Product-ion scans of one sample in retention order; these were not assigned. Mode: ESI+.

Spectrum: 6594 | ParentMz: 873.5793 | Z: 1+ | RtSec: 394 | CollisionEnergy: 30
mz: 597.287; intensity: 142 | mz: 596.284; intensity: 671 | mz: 595.281; intensity: 999 | mz: 594.277; intensity: 658 | mz: 593.273; intensity: 193 | mz: 537.269; intensity: 54 | mz: 536.263; intensity: 308 | mz: 535.261; intensity: 443 |
mz: 534.258; intensity: 276 | mz: 533.254; intensity: 65
$$$$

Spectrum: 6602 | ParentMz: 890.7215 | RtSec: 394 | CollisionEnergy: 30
mz: 611.276; intensity: 485 | mz: 610.272; intensity: 341 | mz: 594.269; intensity: 647 | mz: 593.266; intensity: 999 | mz: 592.263; intensity: 591 | mz: 561.240; intensity: 401 | mz: 551.255; intensity: 283 | mz: 534.248; intensity: 331 |
mz: 533.245; intensity: 595 | mz: 532.242; intensity: 482
$$$$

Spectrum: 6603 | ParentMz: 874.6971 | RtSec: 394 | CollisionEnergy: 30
mz: 596.284; intensity: 470 | mz: 595.280; intensity: 999 | mz: 594.277; intensity: 847 | mz: 593.273; intensity: 336 | mz: 592.269; intensity: 47 | mz: 536.263; intensity: 198 | mz: 535.261; intensity: 442 | mz: 534.258; intensity: 362 |
mz: 533.255; intensity: 115
$$$$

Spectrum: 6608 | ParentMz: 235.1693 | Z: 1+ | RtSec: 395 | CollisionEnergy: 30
mz: 235.170; intensity: 999 | mz: 180.110; intensity: 20 | mz: 179.107; intensity: 294 | mz: 86.096; intensity: 239 | mz: 57.070; intensity: 190
$$$$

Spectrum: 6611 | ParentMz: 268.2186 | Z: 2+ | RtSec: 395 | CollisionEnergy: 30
mz: 233.179; intensity: 137 | mz: 203.180; intensity: 148 | mz: 173.133; intensity: 160 | mz: 133.101; intensity: 145 | mz: 121.101; intensity: 176 | mz: 119.086; intensity: 129 | mz: 109.101; intensity: 181 | mz: 107.086; intensity: 162 |
mz: 95.086; intensity: 165 | mz: 69.070; intensity: 999
$$$$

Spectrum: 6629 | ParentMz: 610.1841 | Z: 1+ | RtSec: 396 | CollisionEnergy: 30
mz: 357.067; intensity: 818 | mz: 356.070; intensity: 916 | mz: 355.069; intensity: 967 | mz: 299.062; intensity: 845 | mz: 287.008; intensity: 486 | mz: 286.010; intensity: 577 | mz: 285.010; intensity: 980 | mz: 239.095; intensity: 527 |
mz: 91.057; intensity: 730 | mz: 73.047; intensity: 999
$$$$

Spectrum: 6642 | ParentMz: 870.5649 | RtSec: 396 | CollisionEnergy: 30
mz: 593.272; intensity: 999 | mz: 592.269; intensity: 541 | mz: 533.253; intensity: 593 | mz: 531.239; intensity: 44
$$$$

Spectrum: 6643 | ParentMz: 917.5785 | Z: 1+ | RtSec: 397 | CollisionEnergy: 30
mz: 640.285; intensity: 454 | mz: 639.281; intensity: 535 | mz: 608.257; intensity: 374 | mz: 607.254; intensity: 575 | mz: 580.264; intensity: 810 | mz: 579.261; intensity: 999 | mz: 566.248; intensity: 474 | mz: 565.244; intensity: 771 |
mz: 552.273; intensity: 446 | mz: 503.244; intensity: 418
$$$$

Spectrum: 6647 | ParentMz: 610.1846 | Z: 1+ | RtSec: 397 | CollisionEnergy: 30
mz: 357.068; intensity: 758 | mz: 356.071; intensity: 791 | mz: 355.071; intensity: 932 | mz: 300.062; intensity: 443 | mz: 299.063; intensity: 754 | mz: 287.009; intensity: 446 | mz: 286.010; intensity: 519 | mz: 285.010; intensity: 919 |
mz: 91.057; intensity: 667 | mz: 73.047; intensity: 999
$$$$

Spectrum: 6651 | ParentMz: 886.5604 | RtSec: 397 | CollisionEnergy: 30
mz: 609.269; intensity: 415 | mz: 608.262; intensity: 139 | mz: 591.258; intensity: 999 | mz: 590.253; intensity: 45 | mz: 559.232; intensity: 378 | mz: 549.249; intensity: 235 | mz: 548.241; intensity: 97 | mz: 531.238; intensity: 609 |
mz: 515.244; intensity: 106 | mz: 503.244; intensity: 82
$$$$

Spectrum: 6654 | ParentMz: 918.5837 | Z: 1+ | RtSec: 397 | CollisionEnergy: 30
mz: 640.285; intensity: 480 | mz: 639.281; intensity: 535 | mz: 608.258; intensity: 369 | mz: 607.254; intensity: 592 | mz: 580.264; intensity: 836 | mz: 579.260; intensity: 999 | mz: 566.249; intensity: 469 | mz: 565.245; intensity: 697 |
mz: 552.272; intensity: 445 | mz: 503.244; intensity: 373
$$$$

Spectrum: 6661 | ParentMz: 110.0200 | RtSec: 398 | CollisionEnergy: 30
mz: 110.020; intensity: 411 | mz: 88.004; intensity: 52 | mz: 87.004; intensity: 999 | mz: 86.006; intensity: 40 | mz: 77.999; intensity: 470 | mz: 42.034; intensity: 269
$$$$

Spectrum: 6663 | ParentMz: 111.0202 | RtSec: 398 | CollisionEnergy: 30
mz: 111.020; intensity: 74 | mz: 99.013; intensity: 79 | mz: 90.008; intensity: 49 | mz: 88.004; intensity: 184 | mz: 87.004; intensity: 999 | mz: 77.999; intensity: 474 | mz: 42.034; intensity: 261
$$$$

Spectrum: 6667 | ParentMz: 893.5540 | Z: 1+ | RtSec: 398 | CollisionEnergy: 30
mz: 540.245; intensity: 233 | mz: 539.242; intensity: 999
$$$$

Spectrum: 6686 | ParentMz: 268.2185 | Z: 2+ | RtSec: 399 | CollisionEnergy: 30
mz: 240.186; intensity: 149 | mz: 203.180; intensity: 135 | mz: 199.148; intensity: 196 | mz: 159.117; intensity: 140 | mz: 133.101; intensity: 196 | mz: 121.101; intensity: 173 | mz: 119.085; intensity: 167 | mz: 109.101; intensity: 144 |
mz: 95.086; intensity: 177 | mz: 69.070; intensity: 999
$$$$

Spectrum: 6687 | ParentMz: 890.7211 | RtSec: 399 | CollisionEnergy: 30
mz: 611.276; intensity: 501 | mz: 610.272; intensity: 342 | mz: 594.269; intensity: 633 | mz: 593.266; intensity: 999 | mz: 592.263; intensity: 628 | mz: 561.240; intensity: 405 | mz: 560.237; intensity: 300 | mz: 534.248; intensity: 320 |
mz: 533.245; intensity: 621 | mz: 532.242; intensity: 497
$$$$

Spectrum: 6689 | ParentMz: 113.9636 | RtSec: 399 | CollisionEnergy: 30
mz: 113.964; intensity: 615 | mz: 91.000; intensity: 469 | mz: 90.001; intensity: 857 | mz: 83.963; intensity: 326 | mz: 72.937; intensity: 873 | mz: 72.081; intensity: 411 | mz: 68.050; intensity: 389 | mz: 44.050; intensity: 999 |
mz: 42.034; intensity: 608
$$$$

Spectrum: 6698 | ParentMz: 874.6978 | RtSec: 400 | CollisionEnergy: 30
mz: 596.284; intensity: 440 | mz: 595.280; intensity: 999 | mz: 594.277; intensity: 871 | mz: 593.273; intensity: 330 | mz: 592.269; intensity: 49 | mz: 536.264; intensity: 190 | mz: 535.261; intensity: 438 | mz: 534.258; intensity: 371 |
mz: 533.255; intensity: 115
$$$$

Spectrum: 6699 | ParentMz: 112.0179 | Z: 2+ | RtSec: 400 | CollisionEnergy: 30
mz: 112.018; intensity: 359 | mz: 100.510; intensity: 571 | mz: 100.011; intensity: 338 | mz: 99.512; intensity: 999 | mz: 97.010; intensity: 189 | mz: 91.006; intensity: 165 | mz: 90.507; intensity: 182 | mz: 89.002; intensity: 460 |
mz: 88.503; intensity: 460 | mz: 88.004; intensity: 952
$$$$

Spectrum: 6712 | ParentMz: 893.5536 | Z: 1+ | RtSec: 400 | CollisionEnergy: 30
mz: 541.247; intensity: 67 | mz: 540.245; intensity: 560 | mz: 539.242; intensity: 999
$$$$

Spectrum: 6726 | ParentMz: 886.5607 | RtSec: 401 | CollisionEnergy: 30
mz: 609.269; intensity: 412 | mz: 608.262; intensity: 139 | mz: 591.258; intensity: 999 | mz: 590.253; intensity: 45 | mz: 559.233; intensity: 380 | mz: 549.249; intensity: 238 | mz: 548.242; intensity: 100 | mz: 531.238; intensity: 610 |
mz: 515.244; intensity: 106 | mz: 503.244; intensity: 82
$$$$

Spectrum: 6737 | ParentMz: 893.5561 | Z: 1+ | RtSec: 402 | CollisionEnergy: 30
mz: 540.245; intensity: 220 | mz: 539.241; intensity: 999
$$$$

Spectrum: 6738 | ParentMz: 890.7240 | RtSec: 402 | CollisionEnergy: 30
mz: 612.279; intensity: 308 | mz: 611.276; intensity: 485 | mz: 610.272; intensity: 310 | mz: 594.269; intensity: 635 | mz: 593.266; intensity: 999 | mz: 592.263; intensity: 584 | mz: 561.240; intensity: 421 | mz: 534.248; intensity: 307 |
mz: 533.245; intensity: 594 | mz: 532.242; intensity: 455
$$$$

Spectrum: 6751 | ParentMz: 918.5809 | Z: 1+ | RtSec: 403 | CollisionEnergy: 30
mz: 640.285; intensity: 450 | mz: 639.281; intensity: 552 | mz: 608.258; intensity: 392 | mz: 607.254; intensity: 597 | mz: 580.264; intensity: 853 | mz: 579.260; intensity: 999 | mz: 566.248; intensity: 497 | mz: 565.245; intensity: 789 |
mz: 552.273; intensity: 430 | mz: 503.244; intensity: 405
$$$$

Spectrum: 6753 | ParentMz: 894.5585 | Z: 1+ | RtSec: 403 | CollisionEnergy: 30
mz: 541.247; intensity: 63 | mz: 540.245; intensity: 560 | mz: 539.242; intensity: 999
$$$$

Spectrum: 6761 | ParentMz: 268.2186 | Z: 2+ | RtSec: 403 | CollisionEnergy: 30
mz: 199.149; intensity: 168 | mz: 173.133; intensity: 180 | mz: 159.117; intensity: 169 | mz: 145.101; intensity: 158 | mz: 133.101; intensity: 194 | mz: 121.101; intensity: 178 | mz: 109.101; intensity: 207 | mz: 107.086; intensity: 155 |
mz: 95.086; intensity: 201 | mz: 69.070; intensity: 999
$$$$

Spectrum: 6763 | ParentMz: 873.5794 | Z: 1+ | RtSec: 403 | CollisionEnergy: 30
mz: 597.287; intensity: 130 | mz: 596.284; intensity: 683 | mz: 595.281; intensity: 999 | mz: 594.277; intensity: 639 | mz: 593.273; intensity: 184 | mz: 537.268; intensity: 47 | mz: 536.264; intensity: 296 | mz: 535.261; intensity: 430 |
mz: 534.258; intensity: 269 | mz: 533.255; intensity: 66
$$$$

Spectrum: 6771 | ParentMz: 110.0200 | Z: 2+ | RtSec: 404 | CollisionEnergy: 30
mz: 154.990; intensity: 79 | mz: 131.974; intensity: 130 | mz: 113.964; intensity: 313 | mz: 110.020; intensity: 483 | mz: 99.512; intensity: 70 | mz: 98.512; intensity: 652 | mz: 89.507; intensity: 581 | mz: 88.004; intensity: 63 |
mz: 87.004; intensity: 999 | mz: 77.999; intensity: 526
$$$$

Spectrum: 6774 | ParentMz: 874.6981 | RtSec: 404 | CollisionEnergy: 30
mz: 596.284; intensity: 429 | mz: 595.280; intensity: 999 | mz: 594.277; intensity: 859 | mz: 593.273; intensity: 337 | mz: 592.267; intensity: 48 | mz: 536.263; intensity: 189 | mz: 535.261; intensity: 439 | mz: 534.258; intensity: 373 |
mz: 533.255; intensity: 113
$$$$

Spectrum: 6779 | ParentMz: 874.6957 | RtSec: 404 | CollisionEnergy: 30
mz: 596.284; intensity: 461 | mz: 595.280; intensity: 999 | mz: 594.277; intensity: 875 | mz: 593.273; intensity: 349 | mz: 592.268; intensity: 51 | mz: 536.263; intensity: 190 | mz: 535.261; intensity: 450 | mz: 534.258; intensity: 381 |
mz: 533.255; intensity: 129
$$$$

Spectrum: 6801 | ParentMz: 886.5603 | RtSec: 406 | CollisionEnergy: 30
mz: 609.269; intensity: 412 | mz: 608.262; intensity: 139 | mz: 591.258; intensity: 999 | mz: 590.253; intensity: 47 | mz: 559.232; intensity: 379 | mz: 549.249; intensity: 237 | mz: 548.242; intensity: 98 | mz: 531.238; intensity: 610 |
mz: 515.244; intensity: 108 | mz: 503.244; intensity: 84
$$$$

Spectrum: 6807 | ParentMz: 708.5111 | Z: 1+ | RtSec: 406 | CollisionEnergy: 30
mz: 608.396; intensity: 43 | mz: 607.391; intensity: 163 | mz: 552.332; intensity: 137 | mz: 551.328; intensity: 584 | mz: 496.269; intensity: 198 | mz: 495.266; intensity: 999 | mz: 439.203; intensity: 163
$$$$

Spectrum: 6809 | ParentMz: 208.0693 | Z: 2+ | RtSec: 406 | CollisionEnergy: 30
mz: 274.052; intensity: 627 | mz: 251.037; intensity: 608 | mz: 217.991; intensity: 284 | mz: 194.973; intensity: 178 | mz: 166.098; intensity: 209 | mz: 165.114; intensity: 499 | mz: 140.498; intensity: 200 | mz: 132.093; intensity: 182 |
mz: 69.070; intensity: 231 | mz: 57.070; intensity: 999
$$$$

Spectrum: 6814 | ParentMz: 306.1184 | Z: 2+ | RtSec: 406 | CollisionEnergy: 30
mz: 411.126; intensity: 282 | mz: 381.042; intensity: 445 | mz: 351.091; intensity: 276 | mz: 335.095; intensity: 405 | mz: 324.980; intensity: 422 | mz: 274.054; intensity: 328 | mz: 251.036; intensity: 999 | mz: 193.994; intensity: 297 |
mz: 149.023; intensity: 530 | mz: 105.034; intensity: 334
$$$$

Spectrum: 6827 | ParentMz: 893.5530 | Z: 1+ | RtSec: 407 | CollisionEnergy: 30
mz: 540.245; intensity: 226 | mz: 539.241; intensity: 999
$$$$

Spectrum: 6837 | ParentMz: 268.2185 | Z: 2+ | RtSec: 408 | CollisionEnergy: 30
mz: 203.180; intensity: 151 | mz: 199.148; intensity: 150 | mz: 173.132; intensity: 143 | mz: 133.101; intensity: 187 | mz: 121.101; intensity: 150 | mz: 119.086; intensity: 139 | mz: 109.101; intensity: 176 | mz: 107.086; intensity: 171 |
mz: 95.085; intensity: 199 | mz: 69.070; intensity: 999
$$$$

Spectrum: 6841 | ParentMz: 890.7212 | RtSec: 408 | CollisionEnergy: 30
mz: 611.276; intensity: 499 | mz: 610.272; intensity: 359 | mz: 594.269; intensity: 629 | mz: 593.266; intensity: 999 | mz: 592.263; intensity: 619 | mz: 561.240; intensity: 417 | mz: 560.237; intensity: 303 | mz: 534.248; intensity: 309 |
mz: 533.245; intensity: 597 | mz: 532.242; intensity: 500
$$$$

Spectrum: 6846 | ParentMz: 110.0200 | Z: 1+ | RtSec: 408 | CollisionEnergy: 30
mz: 110.020; intensity: 295 | mz: 99.013; intensity: 45 | mz: 88.004; intensity: 58 | mz: 87.004; intensity: 999 | mz: 77.999; intensity: 529 | mz: 42.034; intensity: 260
$$$$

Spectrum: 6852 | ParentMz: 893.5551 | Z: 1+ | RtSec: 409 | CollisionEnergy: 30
mz: 540.245; intensity: 228 | mz: 539.242; intensity: 999
$$$$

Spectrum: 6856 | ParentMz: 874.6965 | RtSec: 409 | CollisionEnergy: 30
mz: 596.284; intensity: 418 | mz: 595.280; intensity: 999 | mz: 594.277; intensity: 900 | mz: 593.273; intensity: 349 | mz: 592.268; intensity: 51 | mz: 536.264; intensity: 187 | mz: 535.261; intensity: 443 | mz: 534.258; intensity: 388 |
mz: 533.254; intensity: 119
$$$$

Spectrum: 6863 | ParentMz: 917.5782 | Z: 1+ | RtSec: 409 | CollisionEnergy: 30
mz: 640.285; intensity: 453 | mz: 639.281; intensity: 538 | mz: 608.259; intensity: 377 | mz: 607.254; intensity: 609 | mz: 580.264; intensity: 864 | mz: 579.260; intensity: 999 | mz: 566.248; intensity: 474 | mz: 565.245; intensity: 755 |
mz: 552.273; intensity: 452 | mz: 503.244; intensity: 378
$$$$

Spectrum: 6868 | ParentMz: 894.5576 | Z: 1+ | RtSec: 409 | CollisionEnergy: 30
mz: 541.247; intensity: 67 | mz: 540.245; intensity: 559 | mz: 539.242; intensity: 999
$$$$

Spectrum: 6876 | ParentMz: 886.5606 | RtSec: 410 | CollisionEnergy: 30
mz: 609.269; intensity: 417 | mz: 608.262; intensity: 140 | mz: 591.259; intensity: 999 | mz: 590.253; intensity: 47 | mz: 559.233; intensity: 378 | mz: 549.249; intensity: 242 | mz: 548.241; intensity: 100 | mz: 531.238; intensity: 603 |
mz: 515.244; intensity: 108 | mz: 503.244; intensity: 86
$$$$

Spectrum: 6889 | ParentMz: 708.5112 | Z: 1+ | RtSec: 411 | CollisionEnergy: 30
mz: 608.394; intensity: 146 | mz: 607.392; intensity: 123 | mz: 552.332; intensity: 454 | mz: 551.328; intensity: 540 | mz: 497.273; intensity: 74 | mz: 496.269; intensity: 607 | mz: 495.266; intensity: 999 | mz: 440.206; intensity: 78 |
mz: 439.203; intensity: 179 | mz: 276.268; intensity: 90
$$$$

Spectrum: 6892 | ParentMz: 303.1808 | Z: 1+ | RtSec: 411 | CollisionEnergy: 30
mz: 284.259; intensity: 869 | mz: 244.267; intensity: 999 | mz: 226.252; intensity: 880 | mz: 135.117; intensity: 577 | mz: 95.917; intensity: 564 | mz: 57.070; intensity: 851
$$$$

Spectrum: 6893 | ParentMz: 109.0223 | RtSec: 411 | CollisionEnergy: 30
mz: 87.004; intensity: 999 | mz: 86.006; intensity: 101 | mz: 77.999; intensity: 508 | mz: 77.001; intensity: 47 | mz: 42.034; intensity: 256
$$$$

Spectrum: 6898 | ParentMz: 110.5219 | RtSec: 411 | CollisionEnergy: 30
mz: 99.013; intensity: 50 | mz: 88.004; intensity: 95 | mz: 87.004; intensity: 999 | mz: 77.999; intensity: 548 | mz: 42.034; intensity: 277
$$$$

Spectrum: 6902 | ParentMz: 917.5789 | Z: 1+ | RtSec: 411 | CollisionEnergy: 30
mz: 640.284; intensity: 402 | mz: 639.281; intensity: 536 | mz: 608.258; intensity: 375 | mz: 607.253; intensity: 587 | mz: 580.264; intensity: 806 | mz: 579.260; intensity: 999 | mz: 566.248; intensity: 473 | mz: 565.245; intensity: 804 |
mz: 552.272; intensity: 437 | mz: 503.245; intensity: 414
$$$$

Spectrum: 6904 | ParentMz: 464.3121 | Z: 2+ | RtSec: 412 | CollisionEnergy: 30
mz: 334.156; intensity: 207 | mz: 333.199; intensity: 77 | mz: 333.151; intensity: 999 | mz: 332.157; intensity: 105 | mz: 331.139; intensity: 142 | mz: 171.138; intensity: 254 | mz: 121.101; intensity: 139 | mz: 109.101; intensity: 110 |
mz: 107.086; intensity: 113 | mz: 105.070; intensity: 69
$$$$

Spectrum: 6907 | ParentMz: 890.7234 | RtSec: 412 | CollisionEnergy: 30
mz: 611.276; intensity: 493 | mz: 610.272; intensity: 339 | mz: 594.269; intensity: 634 | mz: 593.266; intensity: 999 | mz: 592.263; intensity: 590 | mz: 561.240; intensity: 417 | mz: 560.237; intensity: 298 | mz: 534.248; intensity: 311 |
mz: 533.245; intensity: 603 | mz: 532.242; intensity: 507
$$$$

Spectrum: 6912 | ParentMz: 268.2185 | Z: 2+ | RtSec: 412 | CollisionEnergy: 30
mz: 173.133; intensity: 187 | mz: 159.117; intensity: 161 | mz: 146.109; intensity: 178 | mz: 133.101; intensity: 156 | mz: 121.101; intensity: 182 | mz: 119.086; intensity: 163 | mz: 109.101; intensity: 180 | mz: 107.085; intensity: 155 |
mz: 95.086; intensity: 235 | mz: 69.070; intensity: 999
$$$$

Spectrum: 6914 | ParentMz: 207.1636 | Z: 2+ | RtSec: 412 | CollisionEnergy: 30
mz: 172.125; intensity: 149 | mz: 166.098; intensity: 321 | mz: 165.114; intensity: 999 | mz: 148.087; intensity: 212 | mz: 145.101; intensity: 168 | mz: 132.094; intensity: 304 | mz: 124.087; intensity: 195 | mz: 115.964; intensity: 255 |
mz: 69.070; intensity: 411 | mz: 55.054; intensity: 108
$$$$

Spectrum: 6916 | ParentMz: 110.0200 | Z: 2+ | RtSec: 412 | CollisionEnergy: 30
mz: 154.990; intensity: 57 | mz: 131.974; intensity: 120 | mz: 113.964; intensity: 329 | mz: 110.020; intensity: 347 | mz: 99.512; intensity: 61 | mz: 98.512; intensity: 607 | mz: 89.507; intensity: 536 | mz: 88.004; intensity: 58 |
mz: 87.004; intensity: 999 | mz: 77.999; intensity: 587
$$$$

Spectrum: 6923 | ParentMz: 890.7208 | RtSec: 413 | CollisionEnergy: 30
mz: 611.276; intensity: 508 | mz: 610.272; intensity: 354 | mz: 594.268; intensity: 644 | mz: 593.266; intensity: 999 | mz: 592.263; intensity: 648 | mz: 561.240; intensity: 433 | mz: 560.237; intensity: 305 | mz: 534.248; intensity: 322 |
mz: 533.245; intensity: 680 | mz: 532.242; intensity: 514
$$$$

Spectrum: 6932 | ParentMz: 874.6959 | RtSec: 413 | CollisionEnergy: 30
mz: 596.284; intensity: 446 | mz: 595.280; intensity: 999 | mz: 594.277; intensity: 862 | mz: 593.273; intensity: 327 | mz: 592.268; intensity: 49 | mz: 536.264; intensity: 197 | mz: 535.261; intensity: 448 | mz: 534.258; intensity: 385 |
mz: 533.255; intensity: 118
$$$$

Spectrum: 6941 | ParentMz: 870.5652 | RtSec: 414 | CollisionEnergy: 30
mz: 593.272; intensity: 999 | mz: 592.269; intensity: 540 | mz: 533.253; intensity: 595 | mz: 531.239; intensity: 50
$$$$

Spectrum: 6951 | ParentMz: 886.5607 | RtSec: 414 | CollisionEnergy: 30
mz: 609.269; intensity: 404 | mz: 608.262; intensity: 138 | mz: 591.258; intensity: 999 | mz: 590.253; intensity: 47 | mz: 559.233; intensity: 388 | mz: 549.249; intensity: 238 | mz: 548.241; intensity: 98 | mz: 531.238; intensity: 612 |
mz: 515.244; intensity: 109 | mz: 503.244; intensity: 85
$$$$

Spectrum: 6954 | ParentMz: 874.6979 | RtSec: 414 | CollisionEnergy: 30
mz: 596.284; intensity: 453 | mz: 595.280; intensity: 999 | mz: 594.277; intensity: 869 | mz: 593.273; intensity: 337 | mz: 592.268; intensity: 50 | mz: 536.263; intensity: 189 | mz: 535.260; intensity: 450 | mz: 534.258; intensity: 377 |
mz: 533.254; intensity: 123
$$$$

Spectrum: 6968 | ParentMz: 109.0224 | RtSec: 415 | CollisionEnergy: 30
mz: 87.004; intensity: 999 | mz: 86.006; intensity: 93 | mz: 77.999; intensity: 524 | mz: 77.001; intensity: 53 | mz: 42.034; intensity: 257
$$$$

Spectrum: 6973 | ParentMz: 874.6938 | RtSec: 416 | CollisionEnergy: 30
mz: 596.284; intensity: 462 | mz: 595.280; intensity: 999 | mz: 594.277; intensity: 875 | mz: 593.273; intensity: 327 | mz: 592.269; intensity: 47 | mz: 536.264; intensity: 180 | mz: 535.261; intensity: 453 | mz: 534.258; intensity: 383 |
mz: 533.255; intensity: 116
$$$$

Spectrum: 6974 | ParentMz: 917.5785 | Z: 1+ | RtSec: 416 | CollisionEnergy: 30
mz: 640.285; intensity: 493 | mz: 608.257; intensity: 504 | mz: 607.253; intensity: 419 | mz: 581.267; intensity: 505 | mz: 580.264; intensity: 999 | mz: 579.260; intensity: 476 | mz: 566.248; intensity: 759 | mz: 565.244; intensity: 417 |
mz: 553.276; intensity: 394 | mz: 504.248; intensity: 374
$$$$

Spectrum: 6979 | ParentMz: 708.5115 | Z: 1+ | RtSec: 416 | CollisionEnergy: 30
mz: 608.395; intensity: 140 | mz: 607.390; intensity: 121 | mz: 553.336; intensity: 54 | mz: 552.332; intensity: 443 | mz: 551.328; intensity: 524 | mz: 497.272; intensity: 78 | mz: 496.269; intensity: 674 | mz: 495.266; intensity: 999 |
mz: 440.207; intensity: 93 | mz: 439.203; intensity: 186
$$$$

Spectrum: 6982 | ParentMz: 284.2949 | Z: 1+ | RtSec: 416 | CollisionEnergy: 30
mz: 284.295; intensity: 999 | mz: 116.107; intensity: 6
$$$$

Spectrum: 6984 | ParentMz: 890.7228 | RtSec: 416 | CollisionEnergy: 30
mz: 612.279; intensity: 319 | mz: 611.276; intensity: 488 | mz: 610.272; intensity: 325 | mz: 594.269; intensity: 675 | mz: 593.266; intensity: 999 | mz: 592.263; intensity: 600 | mz: 561.240; intensity: 415 | mz: 534.248; intensity: 344 |
mz: 533.245; intensity: 638 | mz: 532.242; intensity: 502
$$$$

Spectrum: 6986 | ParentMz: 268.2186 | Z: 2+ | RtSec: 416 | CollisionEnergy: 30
mz: 203.180; intensity: 160 | mz: 199.149; intensity: 150 | mz: 159.117; intensity: 153 | mz: 145.101; intensity: 161 | mz: 133.101; intensity: 184 | mz: 121.101; intensity: 174 | mz: 119.086; intensity: 170 | mz: 107.085; intensity: 174 |
mz: 95.086; intensity: 166 | mz: 69.070; intensity: 999
$$$$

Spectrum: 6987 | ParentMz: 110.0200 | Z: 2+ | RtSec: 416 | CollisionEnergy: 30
mz: 131.974; intensity: 115 | mz: 113.964; intensity: 328 | mz: 110.020; intensity: 327 | mz: 99.512; intensity: 60 | mz: 98.512; intensity: 562 | mz: 89.507; intensity: 552 | mz: 88.004; intensity: 56 | mz: 87.505; intensity: 57 |
mz: 87.004; intensity: 999 | mz: 77.999; intensity: 629
$$$$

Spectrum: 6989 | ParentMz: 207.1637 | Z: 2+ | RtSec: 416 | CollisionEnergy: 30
mz: 172.124; intensity: 153 | mz: 166.098; intensity: 348 | mz: 165.114; intensity: 999 | mz: 148.087; intensity: 208 | mz: 145.101; intensity: 170 | mz: 132.093; intensity: 297 | mz: 124.087; intensity: 165 | mz: 115.964; intensity: 272 |
mz: 83.060; intensity: 134 | mz: 69.070; intensity: 404
$$$$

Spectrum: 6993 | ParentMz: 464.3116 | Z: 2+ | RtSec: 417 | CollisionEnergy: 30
mz: 464.310; intensity: 74 | mz: 334.155; intensity: 165 | mz: 333.152; intensity: 999 | mz: 332.155; intensity: 123 | mz: 331.137; intensity: 136 | mz: 171.139; intensity: 282 | mz: 123.117; intensity: 70 | mz: 121.102; intensity: 106 |
mz: 109.101; intensity: 101 | mz: 107.086; intensity: 97
$$$$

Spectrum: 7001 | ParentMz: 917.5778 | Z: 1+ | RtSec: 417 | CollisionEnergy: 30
mz: 640.284; intensity: 433 | mz: 639.281; intensity: 557 | mz: 608.258; intensity: 358 | mz: 607.254; intensity: 579 | mz: 580.264; intensity: 803 | mz: 579.260; intensity: 999 | mz: 566.247; intensity: 475 | mz: 565.244; intensity: 748 |
mz: 552.272; intensity: 437 | mz: 503.244; intensity: 404
$$$$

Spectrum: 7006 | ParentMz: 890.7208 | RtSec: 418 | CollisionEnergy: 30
mz: 611.276; intensity: 513 | mz: 610.272; intensity: 327 | mz: 594.269; intensity: 627 | mz: 593.266; intensity: 999 | mz: 592.263; intensity: 642 | mz: 561.240; intensity: 443 | mz: 560.237; intensity: 319 | mz: 534.248; intensity: 308 |
mz: 533.245; intensity: 650 | mz: 532.242; intensity: 543
$$$$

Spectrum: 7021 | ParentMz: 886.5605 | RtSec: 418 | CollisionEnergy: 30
mz: 609.269; intensity: 410 | mz: 608.262; intensity: 135 | mz: 591.258; intensity: 999 | mz: 590.253; intensity: 46 | mz: 559.233; intensity: 387 | mz: 549.249; intensity: 238 | mz: 548.241; intensity: 99 | mz: 531.238; intensity: 618 |
mz: 515.244; intensity: 111 | mz: 503.244; intensity: 87
$$$$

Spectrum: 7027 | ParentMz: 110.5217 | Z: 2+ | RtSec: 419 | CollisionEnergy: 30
mz: 131.974; intensity: 119 | mz: 113.964; intensity: 347 | mz: 99.512; intensity: 85 | mz: 99.013; intensity: 56 | mz: 98.512; intensity: 549 | mz: 89.507; intensity: 519 | mz: 88.004; intensity: 89 | mz: 87.505; intensity: 68 |
mz: 87.004; intensity: 999 | mz: 77.999; intensity: 676
$$$$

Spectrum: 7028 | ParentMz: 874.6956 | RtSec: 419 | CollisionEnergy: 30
mz: 596.284; intensity: 423 | mz: 595.280; intensity: 999 | mz: 594.277; intensity: 896 | mz: 593.273; intensity: 357 | mz: 592.269; intensity: 48 | mz: 536.263; intensity: 175 | mz: 535.260; intensity: 458 | mz: 534.258; intensity: 401 |
mz: 533.255; intensity: 128
$$$$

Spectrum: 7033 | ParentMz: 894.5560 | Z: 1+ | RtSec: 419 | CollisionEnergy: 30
mz: 541.247; intensity: 68 | mz: 540.245; intensity: 565 | mz: 539.241; intensity: 999
$$$$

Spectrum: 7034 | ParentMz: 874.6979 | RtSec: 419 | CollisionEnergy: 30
mz: 596.284; intensity: 463 | mz: 595.280; intensity: 999 | mz: 594.277; intensity: 821 | mz: 593.273; intensity: 308 | mz: 592.268; intensity: 46 | mz: 536.263; intensity: 196 | mz: 535.261; intensity: 445 | mz: 534.258; intensity: 361 |
mz: 533.255; intensity: 104
$$$$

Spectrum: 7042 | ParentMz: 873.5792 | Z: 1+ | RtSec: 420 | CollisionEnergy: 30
mz: 597.286; intensity: 133 | mz: 596.284; intensity: 687 | mz: 595.280; intensity: 999 | mz: 594.276; intensity: 637 | mz: 593.273; intensity: 205 | mz: 537.266; intensity: 49 | mz: 536.263; intensity: 294 | mz: 535.260; intensity: 424 |
mz: 534.258; intensity: 271 | mz: 533.254; intensity: 71
$$$$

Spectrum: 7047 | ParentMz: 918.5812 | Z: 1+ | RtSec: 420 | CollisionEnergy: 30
mz: 640.285; intensity: 453 | mz: 639.281; intensity: 555 | mz: 608.258; intensity: 352 | mz: 607.254; intensity: 588 | mz: 580.264; intensity: 872 | mz: 579.260; intensity: 999 | mz: 566.248; intensity: 486 | mz: 565.244; intensity: 818 |
mz: 552.272; intensity: 474 | mz: 503.244; intensity: 421
$$$$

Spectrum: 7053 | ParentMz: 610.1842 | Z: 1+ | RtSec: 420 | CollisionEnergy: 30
mz: 592.263; intensity: 880 | mz: 560.238; intensity: 648 | mz: 532.242; intensity: 926 | mz: 356.071; intensity: 512 | mz: 355.070; intensity: 999 | mz: 299.062; intensity: 486 | mz: 285.010; intensity: 783 | mz: 239.095; intensity: 439 |
mz: 91.057; intensity: 361 | mz: 73.047; intensity: 725
$$$$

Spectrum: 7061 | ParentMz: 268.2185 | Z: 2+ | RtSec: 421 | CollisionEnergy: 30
mz: 173.133; intensity: 156 | mz: 159.117; intensity: 156 | mz: 133.101; intensity: 203 | mz: 132.094; intensity: 166 | mz: 121.101; intensity: 159 | mz: 119.086; intensity: 179 | mz: 109.101; intensity: 181 | mz: 107.085; intensity: 169 |
mz: 95.086; intensity: 196 | mz: 69.070; intensity: 999
$$$$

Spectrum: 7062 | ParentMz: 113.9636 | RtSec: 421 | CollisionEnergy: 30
mz: 113.964; intensity: 814 | mz: 111.852; intensity: 257 | mz: 99.006; intensity: 882 | mz: 90.001; intensity: 999 | mz: 80.996; intensity: 279 | mz: 72.937; intensity: 707 | mz: 72.081; intensity: 616 | mz: 44.050; intensity: 724 |
mz: 43.018; intensity: 460 | mz: 42.034; intensity: 792
$$$$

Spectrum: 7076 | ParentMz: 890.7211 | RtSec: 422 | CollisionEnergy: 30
mz: 611.276; intensity: 501 | mz: 610.272; intensity: 367 | mz: 594.269; intensity: 631 | mz: 593.266; intensity: 999 | mz: 592.263; intensity: 612 | mz: 561.240; intensity: 435 | mz: 560.237; intensity: 317 | mz: 534.248; intensity: 328 |
mz: 533.245; intensity: 666 | mz: 532.242; intensity: 542
$$$$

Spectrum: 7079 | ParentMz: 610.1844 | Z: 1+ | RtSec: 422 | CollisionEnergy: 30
mz: 592.264; intensity: 874 | mz: 560.237; intensity: 730 | mz: 551.258; intensity: 371 | mz: 532.242; intensity: 999 | mz: 356.070; intensity: 420 | mz: 355.070; intensity: 803 | mz: 299.062; intensity: 445 | mz: 285.010; intensity: 700 |
mz: 239.095; intensity: 364 | mz: 73.047; intensity: 594
$$$$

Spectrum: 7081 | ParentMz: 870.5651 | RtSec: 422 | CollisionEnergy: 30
mz: 593.273; intensity: 999 | mz: 592.269; intensity: 539 | mz: 533.253; intensity: 595 | mz: 531.239; intensity: 50
$$$$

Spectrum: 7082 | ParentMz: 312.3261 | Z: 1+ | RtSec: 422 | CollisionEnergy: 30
mz: 312.326; intensity: 999 | mz: 57.070; intensity: 6
$$$$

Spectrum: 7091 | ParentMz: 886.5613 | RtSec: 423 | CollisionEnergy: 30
mz: 609.269; intensity: 410 | mz: 608.262; intensity: 139 | mz: 591.259; intensity: 999 | mz: 590.253; intensity: 46 | mz: 559.233; intensity: 385 | mz: 549.249; intensity: 238 | mz: 548.242; intensity: 100 | mz: 531.238; intensity: 614 |
mz: 515.244; intensity: 111 | mz: 503.244; intensity: 86
$$$$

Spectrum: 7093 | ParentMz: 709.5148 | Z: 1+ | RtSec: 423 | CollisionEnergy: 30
mz: 608.394; intensity: 135 | mz: 607.391; intensity: 114 | mz: 553.334; intensity: 42 | mz: 552.332; intensity: 440 | mz: 551.329; intensity: 499 | mz: 497.273; intensity: 72 | mz: 496.269; intensity: 609 | mz: 495.266; intensity: 999 |
mz: 440.207; intensity: 90 | mz: 439.204; intensity: 178
$$$$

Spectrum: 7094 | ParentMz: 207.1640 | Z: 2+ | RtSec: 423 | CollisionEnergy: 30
mz: 172.125; intensity: 180 | mz: 166.098; intensity: 255 | mz: 165.114; intensity: 999 | mz: 148.087; intensity: 268 | mz: 145.101; intensity: 187 | mz: 133.101; intensity: 260 | mz: 132.094; intensity: 435 | mz: 124.087; intensity: 187 |
mz: 115.964; intensity: 230 | mz: 69.070; intensity: 540
$$$$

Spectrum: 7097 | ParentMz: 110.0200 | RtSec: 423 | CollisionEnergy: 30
mz: 110.020; intensity: 269 | mz: 88.004; intensity: 56 | mz: 87.004; intensity: 999 | mz: 77.999; intensity: 583 | mz: 42.034; intensity: 278
$$$$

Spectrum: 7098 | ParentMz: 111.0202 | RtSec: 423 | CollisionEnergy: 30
mz: 111.020; intensity: 97 | mz: 99.013; intensity: 65 | mz: 90.008; intensity: 60 | mz: 89.002; intensity: 44 | mz: 88.004; intensity: 176 | mz: 87.004; intensity: 999 | mz: 77.999; intensity: 582 | mz: 42.034; intensity: 316
$$$$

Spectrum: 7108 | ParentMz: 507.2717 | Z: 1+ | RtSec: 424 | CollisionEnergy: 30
mz: 507.268; intensity: 999 | mz: 359.183; intensity: 20 | mz: 56.476; intensity: 11 | mz: 56.365; intensity: 45
$$$$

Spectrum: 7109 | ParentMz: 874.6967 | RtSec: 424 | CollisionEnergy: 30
mz: 596.284; intensity: 454 | mz: 595.280; intensity: 999 | mz: 594.277; intensity: 868 | mz: 593.273; intensity: 329 | mz: 592.268; intensity: 47 | mz: 536.264; intensity: 194 | mz: 535.261; intensity: 438 | mz: 534.258; intensity: 359 |
mz: 533.254; intensity: 115
$$$$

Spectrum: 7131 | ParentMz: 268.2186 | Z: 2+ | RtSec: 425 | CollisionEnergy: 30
mz: 203.180; intensity: 147 | mz: 173.133; intensity: 170 | mz: 147.117; intensity: 155 | mz: 133.101; intensity: 202 | mz: 121.101; intensity: 174 | mz: 119.086; intensity: 164 | mz: 109.101; intensity: 161 | mz: 107.086; intensity: 191 |
mz: 95.086; intensity: 192 | mz: 69.070; intensity: 999
$$$$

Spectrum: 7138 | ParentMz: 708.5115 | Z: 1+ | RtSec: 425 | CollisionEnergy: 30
mz: 608.395; intensity: 142 | mz: 607.390; intensity: 134 | mz: 553.333; intensity: 56 | mz: 552.331; intensity: 464 | mz: 551.329; intensity: 522 | mz: 497.271; intensity: 69 | mz: 496.269; intensity: 617 | mz: 495.266; intensity: 999 |
mz: 440.205; intensity: 88 | mz: 439.204; intensity: 190
$$$$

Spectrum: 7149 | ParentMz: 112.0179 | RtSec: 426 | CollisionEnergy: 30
mz: 112.018; intensity: 360 | mz: 100.012; intensity: 130 | mz: 98.007; intensity: 128 | mz: 97.010; intensity: 235 | mz: 90.001; intensity: 54 | mz: 89.002; intensity: 608 | mz: 88.004; intensity: 999 | mz: 79.996; intensity: 58 |
mz: 78.999; intensity: 145 | mz: 42.034; intensity: 317
$$$$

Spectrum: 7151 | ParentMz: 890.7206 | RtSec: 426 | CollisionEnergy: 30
mz: 611.276; intensity: 499 | mz: 610.272; intensity: 334 | mz: 594.269; intensity: 617 | mz: 593.266; intensity: 999 | mz: 592.263; intensity: 614 | mz: 561.240; intensity: 425 | mz: 560.237; intensity: 306 | mz: 534.248; intensity: 306 |
mz: 533.245; intensity: 639 | mz: 532.242; intensity: 528
$$$$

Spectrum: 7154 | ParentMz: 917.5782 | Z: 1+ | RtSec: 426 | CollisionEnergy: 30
mz: 640.286; intensity: 554 | mz: 608.257; intensity: 485 | mz: 607.252; intensity: 425 | mz: 581.267; intensity: 491 | mz: 580.264; intensity: 999 | mz: 579.261; intensity: 465 | mz: 566.248; intensity: 702 | mz: 565.245; intensity: 437 |
mz: 553.276; intensity: 347 | mz: 504.248; intensity: 364
$$$$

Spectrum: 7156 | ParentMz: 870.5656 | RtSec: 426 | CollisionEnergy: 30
mz: 593.273; intensity: 999 | mz: 592.269; intensity: 539 | mz: 533.253; intensity: 592 | mz: 531.239; intensity: 53
$$$$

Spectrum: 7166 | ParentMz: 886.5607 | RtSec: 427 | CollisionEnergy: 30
mz: 609.269; intensity: 414 | mz: 608.262; intensity: 140 | mz: 591.258; intensity: 999 | mz: 590.252; intensity: 45 | mz: 559.232; intensity: 393 | mz: 549.249; intensity: 243 | mz: 548.241; intensity: 101 | mz: 531.238; intensity: 622 |
mz: 515.244; intensity: 113 | mz: 503.244; intensity: 86
$$$$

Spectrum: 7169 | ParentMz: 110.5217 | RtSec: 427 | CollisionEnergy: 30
mz: 99.013; intensity: 40 | mz: 90.008; intensity: 41 | mz: 88.004; intensity: 101 | mz: 87.004; intensity: 999 | mz: 77.999; intensity: 603 | mz: 42.034; intensity: 288
$$$$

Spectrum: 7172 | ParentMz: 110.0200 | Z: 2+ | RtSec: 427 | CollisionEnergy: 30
mz: 154.990; intensity: 62 | mz: 131.974; intensity: 123 | mz: 113.964; intensity: 323 | mz: 110.020; intensity: 350 | mz: 99.512; intensity: 64 | mz: 98.512; intensity: 554 | mz: 89.507; intensity: 550 | mz: 88.004; intensity: 67 |
mz: 87.004; intensity: 999 | mz: 77.999; intensity: 624
$$$$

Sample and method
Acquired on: Thermo Orbitrap Exploris 120
Strain: isolate ER1
Material: sterilized milk culture
Treatment: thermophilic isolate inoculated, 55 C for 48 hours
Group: thermophile
Method: positive ion mode
This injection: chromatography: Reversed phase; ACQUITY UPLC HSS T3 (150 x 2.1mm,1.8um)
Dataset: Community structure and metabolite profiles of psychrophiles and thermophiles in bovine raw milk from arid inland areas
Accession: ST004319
